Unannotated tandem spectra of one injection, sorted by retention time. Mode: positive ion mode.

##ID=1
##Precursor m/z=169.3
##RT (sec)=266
         m/z    intensité
=========================
        67.1            7
        79.1            6
        81.2           21
        83.1            6
        95.2            7
       100.1            6
       105.1            9
       107.2            6
       109.2          100
       111.2           61
       115.1            8
       118.2            8
       123.2           26
       128.1           25
       146.2           10
       151.2           31
       151.3           10
       169.2            4
       169.3            7
       169.3           12
       169.3            4

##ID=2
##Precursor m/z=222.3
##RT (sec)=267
         m/z    intensité
=========================
        55.0            2
        58.1           39
        59.1            5
        89.9            2
        91.1           21
       101.2            4
       107.2            3
       112.1           22
       113.1            5
       118.2            7
       119.2           27
       130.1            3
       135.2           19
       140.1           13
       149.2            4
       158.1            4
       163.2           20
       163.2            5
       165.2            6
       173.5            5
       178.3           27
       181.3           12
       204.3            5
       207.2            3
       222.3           64
       222.4          100
       222.4            5

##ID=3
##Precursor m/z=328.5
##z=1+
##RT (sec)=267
         m/z    intensité
=========================
        62.4           15
        69.1           19
        70.3           17
        70.7           16
        72.9           15
        75.0           15
        87.1           19
        88.6           16
        95.0           17
        99.1           35
       130.1           16
       131.2           17
       155.1           15
       161.0           15
       161.5           16
       163.8           14
       173.5           75
       176.1           27
       194.1           16
       238.1          100
       256.2           38
       261.2           23
       266.2           63
       270.4           25
       284.2           36
       285.2           24
       326.6           19

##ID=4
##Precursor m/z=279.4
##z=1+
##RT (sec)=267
         m/z    intensité
=========================
        58.6           13
        61.3           12
        65.4           12
        76.3           11
        78.4           12
        85.0           20
        87.3           12
       124.1           11
       124.2           34
       149.2           19
       149.8           13
       150.2           17
       171.3           13
       172.1           20
       173.5           41
       178.5           13
       187.9           12
       202.2           25
       216.1           30
       217.2           56
       219.3           38
       220.3          100
       244.4           40
       261.0           13
       262.4           17
       262.4           31
       262.4           45
       266.5           14

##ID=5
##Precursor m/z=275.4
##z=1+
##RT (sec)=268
         m/z    intensité
=========================
        72.2          100
        84.1           43
       116.2            4
       132.2           86
       144.2           16
       170.3            6
       198.3           20
       258.4           16
       275.4           15

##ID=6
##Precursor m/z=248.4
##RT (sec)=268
         m/z    intensité
=========================
        61.5            6
        74.9            5
        85.0           71
       103.1           12
       107.2           23
       121.1            6
       125.0            5
       126.1           16
       140.1            5
       144.1           19
       153.2           33
       165.6            5
       167.3            6
       172.3           13
       173.5           12
       190.3           45
       195.3           12
       207.3            8
       213.3           32
       230.4           14
       246.2            5
       248.4           15
       248.4            7
       248.4          100
       248.5           11

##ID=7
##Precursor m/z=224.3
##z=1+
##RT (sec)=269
         m/z    intensité
=========================
        57.0            4
        58.1           10
        60.1            5
        73.0            7
        79.1           14
        91.0            3
        91.1            7
        93.2           45
        95.1            4
       114.1           55
       119.2            4
       121.2           20
       122.2            3
       132.1           33
       142.1           20
       155.1            8
       156.1            6
       160.1           33
       165.2           33
       173.5            5
       178.1            3
       178.3            6
       183.2            7
       201.2            3
       206.3           21
       224.4          100

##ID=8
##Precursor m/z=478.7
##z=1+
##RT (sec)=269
         m/z    intensité
=========================
        83.2            5
        97.2           12
       125.2           27
       143.2           26
       173.5            6
       173.5           19
       179.8            4
       207.4            4
       217.4          100
       218.4           10
       235.4            5
       443.6           29
       444.6            6

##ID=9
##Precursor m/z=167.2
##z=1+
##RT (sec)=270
         m/z    intensité
=========================
        57.0            8
        57.1            5
        85.0          100
       103.1           22
       121.1           11
       126.1            6
       144.1            9
       167.3            6
       167.3            6

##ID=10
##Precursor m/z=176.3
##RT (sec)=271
         m/z    intensité
=========================
       110.9            1
       115.1            1
       118.2            2
       132.2            1
       133.2           13
       146.2            5
       147.3            5
       148.3            1
       161.2            7
       173.5            5
       176.3          100
       176.3           95

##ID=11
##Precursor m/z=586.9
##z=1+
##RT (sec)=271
         m/z    intensité
=========================
       170.3           47
       173.5            5
       173.5           23
       214.9            4
       244.4          100
       245.4           13
       262.4           15
       424.6            8

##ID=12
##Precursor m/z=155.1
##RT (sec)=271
         m/z    intensité
=========================
        51.5            4
        55.1           14
        60.7            4
        67.1            8
        68.1            4
        73.0           58
        73.1           48
        81.2            4
        83.2            9
        91.0           57
        95.1           18
       109.1           11
       114.1           50
       114.2           27
       132.1           33
       141.2            7
       155.1            9
       155.3          100

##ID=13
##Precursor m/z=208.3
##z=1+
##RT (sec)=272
         m/z    intensité
=========================
        85.0          100
       103.1           22
       121.1            8
       126.1           19
       144.1           15
       208.3           15

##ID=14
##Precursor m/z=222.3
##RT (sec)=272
         m/z    intensité
=========================
        58.1           23
        59.1            4
        87.1            5
        91.1           19
       112.1           10
       113.1            2
       118.2            4
       119.2           27
       121.2            4
       130.1            5
       135.2           17
       136.2           14
       140.1            5
       140.9            2
       158.1            8
       159.1            2
       163.2           10
       163.2            4
       173.5            5
       176.3            4
       178.3           22
       181.3            7
       204.3           10
       222.3           65
       222.4          100
       222.4            4

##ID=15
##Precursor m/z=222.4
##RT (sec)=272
         m/z    intensité
=========================
        58.1           42
        59.1            5
        87.1            4
        91.1           21
        94.2            8
       108.2            7
       112.1           17
       113.1            6
       118.2            6
       119.2           31
       121.2            4
       130.1            9
       135.2           24
       136.2           10
       140.1            6
       141.1            3
       158.1            9
       159.1            6
       163.2           18
       173.5           12
       176.3            5
       178.3           29
       181.3           13
       204.3           16
       222.3           77
       222.4          100

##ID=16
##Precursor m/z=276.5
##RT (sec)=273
         m/z    intensité
=========================
        84.1           62
        85.1           23
        86.2           81
        87.2           45
        95.9            4
       104.1            4
       114.1           18
       132.2           62
       133.2           53
       144.2           23
       145.2           18
       146.9            5
       149.3           16
       173.5           14
       194.1           17
       199.3           10
       212.1            6
       212.2            7
       213.3           10
       231.3           13
       259.4           24
       276.4           45
       276.5          100

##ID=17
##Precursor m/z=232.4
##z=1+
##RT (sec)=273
         m/z    intensité
=========================
       106.1            2
       134.2           11
       135.2            2
       145.2            2
       148.3            3
       158.3           15
       159.3            2
       171.3            2
       172.3           31
       176.3            2
       184.3            2
       186.3           33
       198.3            2
       199.3            3
       214.4           37
       232.4          100

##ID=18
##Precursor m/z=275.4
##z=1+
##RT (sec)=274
         m/z    intensité
=========================
        72.2            6
        84.1           66
        86.2          100
       116.2            7
       132.2           75
       144.2           34
       198.3           12
       212.3            7
       258.4           19
       275.4           27

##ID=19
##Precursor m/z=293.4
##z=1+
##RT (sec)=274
         m/z    intensité
=========================
       229.4           13
       247.4            5
       275.4          100
       293.4           47
       293.5            4

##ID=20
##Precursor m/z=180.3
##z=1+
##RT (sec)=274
         m/z    intensité
=========================
        57.0           40
        98.1            7
       120.2            5
       133.2           15
       162.3          100
       180.3            4
       180.3           13

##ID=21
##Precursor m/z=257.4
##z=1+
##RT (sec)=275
         m/z    intensité
=========================
        95.2            4
        99.2           30
       173.5            2
       211.4           18
       257.4          100

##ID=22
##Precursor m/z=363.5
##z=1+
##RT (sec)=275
         m/z    intensité
=========================
       173.5            8
       229.3            6
       235.3            6
       257.3            6
       303.4           30
       331.5          100
       332.5           17
       363.5           53

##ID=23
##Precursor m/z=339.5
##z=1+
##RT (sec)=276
         m/z    intensité
=========================
        84.1           32
       119.2           13
       136.2           85
       137.2           48
       144.2           16
       147.2           15
       173.5            6
       179.2           91
       180.3            5
       196.3          100
       197.3            6
       202.3            8
       262.4            7
       322.4           12
       339.5           11
       339.6            4

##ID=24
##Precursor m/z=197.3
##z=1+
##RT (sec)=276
         m/z    intensité
=========================
        63.0            2
        63.3            2
        73.0            6
        74.0            3
        84.9            2
        91.0            5
        91.1            2
        95.2            3
       105.1            3
       105.2            3
       107.2            4
       113.1            4
       114.1           11
       115.1            3
       116.1            3
       123.2            2
       128.1            4
       132.1            6
       133.2            6
       135.3            5
       139.3            5
       161.3            2
       173.5           10
       179.3            9
       179.3            3
       179.3           15
       197.3          100
       197.4           17

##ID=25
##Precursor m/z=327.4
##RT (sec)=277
         m/z    intensité
=========================
        84.4            5
        89.1           86
        95.1           11
        99.1           44
       105.2            5
       114.1            5
       132.0            5
       133.2           55
       153.2            9
       161.3            6
       173.5           20
       177.3           13
       193.6            5
       216.8            6
       218.7            5
       233.3           19
       241.2            5
       251.0            5
       251.1            5
       251.3            7
       263.1           10
       268.2            6
       327.4           65
       327.5          100
       327.5           10

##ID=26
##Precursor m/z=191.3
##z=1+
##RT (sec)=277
         m/z    intensité
=========================
        66.1            1
        71.9            1
        82.9            1
        94.2            2
       100.1            2
       106.1           15
       118.2            1
       128.1            5
       146.2            2
       149.3           11
       150.1            3
       150.2            2
       155.0            1
       168.1            2
       173.5            2
       177.2            1
       188.1            1
       191.3            2
       191.3          100

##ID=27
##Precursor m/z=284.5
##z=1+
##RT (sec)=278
         m/z    intensité
=========================
        72.2            5
        85.2            4
        88.0            3
        89.0            4
        89.1            4
       110.0            4
       121.9            4
       129.2           13
       153.2            4
       156.3           13
       173.5            6
       173.5            6
       183.3            6
       191.6            4
       221.1            4
       221.4            4
       240.4           17
       242.6            4
       284.5            6
       284.5          100
       284.6           42

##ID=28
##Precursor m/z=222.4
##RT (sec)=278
         m/z    intensité
=========================
        58.1           14
        59.1            2
        91.1            9
       112.1            7
       113.1            4
       118.2            5
       119.2           13
       121.2            7
       130.1            3
       135.2           13
       140.1            2
       141.1            1
       148.1            1
       158.1            2
       159.1            2
       163.2            6
       163.2            2
       165.2            2
       166.3            2
       173.5            3
       173.5            2
       178.3           12
       181.3            4
       183.0            1
       204.3            2
       204.3            2
       222.3           30
       222.4          100

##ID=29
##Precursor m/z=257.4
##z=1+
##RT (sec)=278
         m/z    intensité
=========================
        72.2            7
        86.2            5
       125.2            8
       137.1            5
       155.1            9
       155.1           17
       171.3            5
       173.1           21
       173.1           32
       173.5           10
       178.1            4
       189.3            5
       191.1            7
       191.2            7
       196.2           18
       196.2           13
       210.4            7
       228.4          100
       241.4            5
       242.4           12

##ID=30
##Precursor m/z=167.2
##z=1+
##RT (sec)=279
         m/z    intensité
=========================
        57.0           10
        57.1            4
        83.1           14
        85.0          100
       103.1           24
       121.1           11
       126.1            8
       144.1            8
       167.3           15

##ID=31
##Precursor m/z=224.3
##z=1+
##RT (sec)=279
         m/z    intensité
=========================
        57.0            7
        58.1           14
        60.1            8
        73.0            4
        79.1           15
        91.1            9
        93.2           55
        95.1            4
        98.1            7
       114.1           84
       119.2            6
       121.2           24
       132.1           11
       142.1           48
       150.2            7
       156.1            4
       160.1           18
       165.2           37
       188.3            4
       206.3            6
       206.4            8
       224.4          100
       224.4            7

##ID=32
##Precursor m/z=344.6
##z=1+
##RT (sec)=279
         m/z    intensité
=========================
        89.1          100
       133.2           68
       177.3           18
       283.5            5
       327.5           64
       328.5            7

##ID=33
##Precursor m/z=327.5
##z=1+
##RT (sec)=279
         m/z    intensité
=========================
        89.1          100
        95.1            6
        99.1           13
       133.2           57
       173.5            7
       177.3           15
       327.4           22
       327.5           14

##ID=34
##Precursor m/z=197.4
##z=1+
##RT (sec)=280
         m/z    intensité
=========================
        54.0            5
        73.0            7
        82.1            7
        91.0            4
       113.1            7
       114.1           14
       116.1            8
       122.2            5
       128.1            5
       132.1            8
       151.3            4
       173.5            5
       173.5            5
       179.3            6
       179.3          100
       183.3            4
       197.3            6
       197.3            7
       197.4           57

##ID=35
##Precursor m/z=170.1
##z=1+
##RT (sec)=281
         m/z    intensité
=========================
        56.0           30
        86.1            8
        91.1            4
        93.1            8
        97.1            5
        98.2            8
       100.2            4
       115.1          100
       129.1           30
       129.3            8
       134.2            4
       138.1           14
       147.1           32
       147.1            7
       170.3           20
       170.3           31

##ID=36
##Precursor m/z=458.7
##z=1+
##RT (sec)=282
         m/z    intensité
=========================
       173.5           14
       173.6            6
       204.3           23
       296.5          100
       297.5           10
       458.7           50

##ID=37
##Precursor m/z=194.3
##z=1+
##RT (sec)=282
         m/z    intensité
=========================
        58.1           21
        71.0            6
        71.0            4
       102.1            4
       107.2           12
       109.1            5
       110.1            4
       112.1           10
       112.1            5
       130.1            6
       130.1           19
       135.2           84
       148.2            7
       149.2            7
       153.3            4
       153.3           14
       173.5           14
       176.3            7
       194.3          100
       194.3           23

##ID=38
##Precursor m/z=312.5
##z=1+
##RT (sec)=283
         m/z    intensité
=========================
        74.1           18
        80.1           10
        88.1            8
        95.2           15
       126.2            7
       133.2            9
       161.3           19
       175.3            9
       191.3            9
       193.3           15
       202.3            9
       203.3            8
       220.4           19
       248.4           20
       266.4           88
       294.4            8
       312.5          100

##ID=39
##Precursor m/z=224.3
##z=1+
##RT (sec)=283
         m/z    intensité
=========================
        85.0          100
        98.1            6
       100.1            5
       100.1            7
       103.1           22
       109.2            7
       116.1            6
       117.1           10
       118.1           24
       121.1            7
       126.1            8
       134.1            5
       144.1           49
       162.1           11
       162.2           51
       173.5            6

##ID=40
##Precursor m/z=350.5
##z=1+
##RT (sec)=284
         m/z    intensité
=========================
        75.1           15
        89.1            6
        95.2           11
        97.1            5
        99.1            9
       111.2            5
       123.2           39
       129.1            4
       141.2           24
       145.4            5
       151.2           33
       151.2           10
       169.3          100
       170.3            8
       173.5           23
       187.3           12
       209.9            5
       350.6            5
       350.6           17

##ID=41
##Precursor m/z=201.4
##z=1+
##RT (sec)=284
         m/z    intensité
=========================
        56.0            3
        58.1            5
        71.1            6
        72.1            8
        73.0            2
        75.1           28
        81.2            3
        86.2            7
       100.2            7
       109.2            3
       111.2            4
       114.2           18
       115.1            4
       127.2            3
       132.1            6
       135.9            2
       143.3            4
       150.1            4
       154.3           11
       156.1            2
       156.3            6
       169.3           45
       173.5            6
       201.4          100

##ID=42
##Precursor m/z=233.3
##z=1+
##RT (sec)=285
         m/z    intensité
=========================
        57.2            4
        60.1            4
        61.4            4
       108.1           13
       111.9            5
       152.1           15
       170.1            5
       172.2            7
       173.5            9
       215.3          100
       233.3           98
       233.4           19
       233.4           17

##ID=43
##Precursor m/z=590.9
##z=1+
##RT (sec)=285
         m/z    intensité
=========================
       157.2            6
       163.2            5
       173.5            9
       175.3           13
       213.3           44
       231.4          100
       232.4           15
       249.4            9

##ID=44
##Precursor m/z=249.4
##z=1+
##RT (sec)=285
         m/z    intensité
=========================
        57.0            1
        59.1           12
        85.0           33
        85.4            1
       101.2           17
       103.1            5
       115.2            1
       121.1            2
       124.1            4
       126.1           12
       144.1           12
       149.3            8
       163.3            8
       167.2            2
       168.1            5
       173.5            3
       173.5            3
       186.1            4
       209.2            4
       227.2            2
       231.4            1
       232.3            4
       249.4          100

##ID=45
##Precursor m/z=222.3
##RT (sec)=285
         m/z    intensité
=========================
        58.1           38
        59.1            7
        91.1           25
       107.2            7
       108.2            7
       112.1           25
       113.1            3
       118.2            9
       119.2           37
       130.1            6
       135.2           24
       140.1            3
       140.1           12
       146.8            3
       146.9            5
       146.9            3
       158.1            5
       162.3            4
       163.2           18
       163.2            7
       173.5            7
       178.3           34
       181.3            7
       190.3            4
       204.3           11
       222.3           82
       222.4          100
       222.4            5

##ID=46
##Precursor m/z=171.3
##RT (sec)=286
         m/z    intensité
=========================
        55.1           21
        70.9            2
        72.1           47
        81.2            4
        83.2           15
        84.1            4
        89.0            8
        89.2           38
        93.2            7
        95.1            3
        97.1            6
       107.2            7
       113.2            8
       120.1            5
       125.2            6
       126.1            8
       130.1            5
       130.3            3
       131.1            4
       132.8            3
       135.2            4
       149.1           10
       150.1            2
       153.2           10
       171.3          100

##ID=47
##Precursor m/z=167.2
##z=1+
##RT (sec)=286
         m/z    intensité
=========================
        57.0           10
        57.1            4
        85.0          100
       103.1           22
       121.1           10
       126.1            6
       144.1            7
       167.3            7

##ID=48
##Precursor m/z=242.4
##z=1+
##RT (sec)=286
         m/z    intensité
=========================
        80.1            7
        88.1            9
        95.2           15
       122.2          100
       126.2            4
       132.1            8
       150.2           12
       160.1            7
       168.3            5
       182.3           80
       242.4           50

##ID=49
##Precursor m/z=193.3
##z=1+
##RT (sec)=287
         m/z    intensité
=========================
        57.1            7
        59.1          100
        87.1            5
       100.1            6
       101.1            7
       105.2            7
       106.1            5
       107.2            6
       108.1           37
       112.1            7
       119.2            4
       119.2            7
       128.1           10
       129.1           13
       133.2            6
       135.2            7
       135.2           19
       147.2            8
       152.1           11
       170.1            7
       173.5           11
       193.3            6
       193.3           13
       193.3            6

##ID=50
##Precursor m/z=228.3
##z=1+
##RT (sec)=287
         m/z    intensité
=========================
        56.0            8
        70.1            3
        92.0            4
        92.1            5
        94.2           15
        95.2            3
       110.2           31
       114.1            4
       114.2            3
       115.1            8
       119.1            5
       119.2           31
       120.1            3
       120.1           17
       126.1            6
       135.2           33
       164.1           17
       164.1            4
       173.5            4
       182.1            3
       187.1            6
       211.3           18
       228.3            3
       228.3           40
       228.3          100
       228.4            4
       228.4            4
       228.5           11

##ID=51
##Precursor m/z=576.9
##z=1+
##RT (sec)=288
         m/z    intensité
=========================
        73.4            4
        86.9            5
        90.5            5
        97.2            5
       125.2           20
       143.2           27
       173.5            7
       173.5           31
       173.6            7
       181.3            5
       191.1            5
       192.6            5
       217.4          100
       218.4           21
       235.4           12
       237.9            5
       251.3            6
       274.3            6
       322.1            5
       329.4            6
       385.2            5
       391.4            5
       397.6            6
       440.8            6
       461.8            6

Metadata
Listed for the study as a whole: Synechococcus, environmental samples
MS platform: Orbitrap ID-X
Material: algal extract
Method: Orbitrap ID-X, positive mode, MS2
Extract: PPL solid-phase extraction
Dataset: DOM Interlab-LCMS 2021 - lab13
